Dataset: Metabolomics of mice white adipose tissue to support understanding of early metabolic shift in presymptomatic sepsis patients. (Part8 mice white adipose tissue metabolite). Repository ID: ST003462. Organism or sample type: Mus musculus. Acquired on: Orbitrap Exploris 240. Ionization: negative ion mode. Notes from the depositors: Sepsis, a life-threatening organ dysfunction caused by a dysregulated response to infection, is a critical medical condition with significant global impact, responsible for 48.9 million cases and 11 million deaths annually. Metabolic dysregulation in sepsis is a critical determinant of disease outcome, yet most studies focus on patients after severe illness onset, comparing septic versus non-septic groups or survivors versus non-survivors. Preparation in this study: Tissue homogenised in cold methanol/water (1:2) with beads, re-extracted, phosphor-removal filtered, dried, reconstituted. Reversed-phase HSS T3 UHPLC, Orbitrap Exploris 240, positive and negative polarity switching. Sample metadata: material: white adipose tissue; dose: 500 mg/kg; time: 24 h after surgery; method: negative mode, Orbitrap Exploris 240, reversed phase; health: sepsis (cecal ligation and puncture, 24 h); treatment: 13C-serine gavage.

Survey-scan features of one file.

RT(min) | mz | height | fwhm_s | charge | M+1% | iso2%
1.26 | 239.077 | 1.9e5 | 3 | - | - | -
1.26 | 159.842 | 1.5e5 | 2 | - | - | -
1.26 | 339.838 | 1.5e5 | 3 | - | - | -
1.26 | 183.848 | 1.3e5 | 3 | - | - | -
1.26 | 209.909 | 1.1e5 | 2 | - | - | -
1.26 | 341.895 | 1.1e5 | 2 | - | - | -
1.26 | 213.017 | 1.0e5 | 3 | - | - | -
1.26 | 247.057 | 9.0e4 | 3 | - | - | -
1.26 | 185.845 | 8.7e4 | 3 | - | - | -
1.26 | 257.819 | 7.3e4 | 2 | - | - | -
1.26 | 118.993 | 6.8e4 | 9 | - | - | -
1.26 | 341.835 | 5.4e4 | 5 | - | - | -
1.26 | 283.105 | 4.4e4 | 3 | - | - | -
1.28 | 120.012 | 2.4e5 | 3 | - | - | -
1.28 | 139.985 | 1.5e5 | 3 | - | - | -
1.28 | 260.089 | 1.2e5 | 6 | - | - | -
1.28 | 209.067 | 8.6e4 | 3 | - | - | -
1.28 | 247.041 | 7.7e4 | 3 | - | - | -
1.28 | 181.072 | 6.9e4 | 4 | - | - | -
1.28 | 187.038 | 5.2e4 | 3 | - | - | -
1.28 | 149.046 | 5.0e4 | 13 | - | - | -
1.28 | 256.050 | 4.6e4 | 4 | - | - | -
1.29 | 194.103 | 2.1e5 | 3 | - | - | -
1.29 | 308.099 | 1.4e5 | 3 | - | - | -
1.29 | 162.077 | 1.4e5 | 3 | - | - | -
1.29 | 293.049 | 1.2e5 | 4 | - | - | -
1.29 | 119.035 | 1.0e5 | 7 | - | - | -
1.29 | 71.014 | 8.0e4 | 8 | - | - | -
1.29 | 161.046 | 7.2e4 | 9 | - | - | -
1.29 | 151.061 | 7.0e4 | 3 | - | - | -
1.30 | 174.088 | 1.8e5 | 3 | - | - | -
1.30 | 131.083 | 1.6e5 | 3 | - | - | -
1.30 | 233.078 | 1.4e5 | 6 | 1 | 12 | -
1.30 | 180.973 | 1.3e5 | 17 | - | - | -
1.30 | 116.035 | 7.4e4 | 3 | - | - | -
1.30 | 236.078 | 7.3e4 | 3 | - | - | -
1.30 | 274.052 | 5.8e4 | 5 | - | - | -
1.30 | 323.060 | 5.7e4 | 3 | - | - | -
1.30 | 142.999 | 4.8e4 | 3 | - | - | -
1.31 | 239.115 | 3.3e5 | 3 | - | - | -
1.31 | 135.902 | 3.3e5 | 3 | 1 | 4 | -
1.31 | 303.921 | 2.0e5 | 3 | - | - | -
1.31 | 272.054 | 1.6e5 | 3 | - | - | -
1.31 | 305.918 | 1.3e5 | 3 | - | - | -
1.31 | 267.944 | 1.0e5 | 5 | - | - | -
1.31 | 293.013 | 8.8e4 | 3 | - | - | -
1.31 | 161.009 | 7.7e4 | 3 | - | - | -
1.31 | 214.997 | 7.4e4 | 3 | - | - | -
1.31 | 350.070 | 6.6e4 | 3 | - | - | -
1.31 | 275.002 | 5.3e4 | 3 | - | - | -
1.32 | 244.142 | 1.8e5 | 3 | - | - | -
1.32 | 165.844 | 1.2e5 | 4 | - | - | -
1.32 | 129.867 | 1.0e5 | 4 | - | - | -
1.32 | 166.833 | 1.0e5 | 8 | - | - | -
1.32 | 187.874 | 8.8e4 | 6 | - | - | -
1.32 | 239.931 | 7.6e4 | 4 | - | - | -
1.32 | 189.870 | 6.7e4 | 5 | - | - | -
1.32 | 179.841 | 6.3e4 | 5 | - | - | -
1.32 | 161.843 | 6.2e4 | 9 | - | - | -
1.32 | 213.889 | 6.1e4 | 3 | - | - | -
1.32 | 203.844 | 6.0e4 | 4 | - | - | -
1.32 | 341.895 | 6.0e4 | 3 | - | - | -
1.32 | 213.873 | 5.4e4 | 3 | - | - | -
1.32 | 177.845 | 5.2e4 | 3 | - | - | -
1.32 | 123.878 | 4.7e4 | 5 | - | - | -
1.32 | 335.929 | 4.7e4 | 4 | - | - | -
1.32 | 143.884 | 4.5e4 | 3 | - | - | -
1.33 | 219.846 | 2.8e5 | 6 | - | - | -
1.33 | 237.934 | 2.5e5 | 4 | - | - | -
1.33 | 201.802 | 1.8e5 | 3 | - | - | -
1.33 | 308.971 | 1.7e5 | 3 | - | - | -
1.33 | 189.858 | 1.2e5 | 9 | - | - | -
1.33 | 259.816 | 1.1e5 | 5 | - | - | -
1.33 | 193.816 | 8.5e4 | 3 | - | - | -
1.33 | 247.963 | 5.4e4 | 4 | - | - | -
1.33 | 304.044 | 5.4e4 | 2 | - | - | -
1.33 | 220.814 | 5.4e4 | 3 | - | - | -
1.33 | 265.851 | 5.3e4 | 6 | - | - | -
1.33 | 218.817 | 5.1e4 | 3 | - | - | -
1.33 | 310.968 | 5.1e4 | 3 | - | - | -
1.33 | 82.954 | 4.7e4 | 4 | - | - | -
1.34 | 406.112 | 3.3e5 | 3 | - | - | -
1.34 | 266.088 | 3.0e5 | 5 | 1 | 12 | -
1.34 | 347.995 | 1.9e5 | 3 | - | - | -
1.34 | 354.976 | 1.9e5 | 3 | 1 | 21 | 25
1.34 | 384.918 | 1.9e5 | 3 | - | - | -
1.34 | 119.035 | 1.8e5 | 4 | - | - | -
1.34 | 175.072 | 1.5e5 | 3 | - | - | -
1.34 | 313.881 | 1.4e5 | 4 | - | - | -
1.34 | 216.099 | 1.3e5 | 3 | - | - | -
1.34 | 271.915 | 9.1e4 | 3 | - | - | -
1.34 | 283.939 | 7.3e4 | 5 | - | - | -
1.34 | 560.142 | 6.5e4 | 3 | - | - | -
1.34 | 342.952 | 6.3e4 | 3 | - | - | -
1.34 | 348.941 | 6.2e4 | 3 | - | - | -
1.34 | 307.892 | 6.2e4 | 3 | - | - | -
1.34 | 284.947 | 6.2e4 | 3 | - | - | -
1.34 | 369.898 | 5.4e4 | 3 | - | - | -
1.34 | 495.001 | 5.1e4 | 2 | - | - | -
1.34 | 223.840 | 4.6e4 | 4 | - | - | -
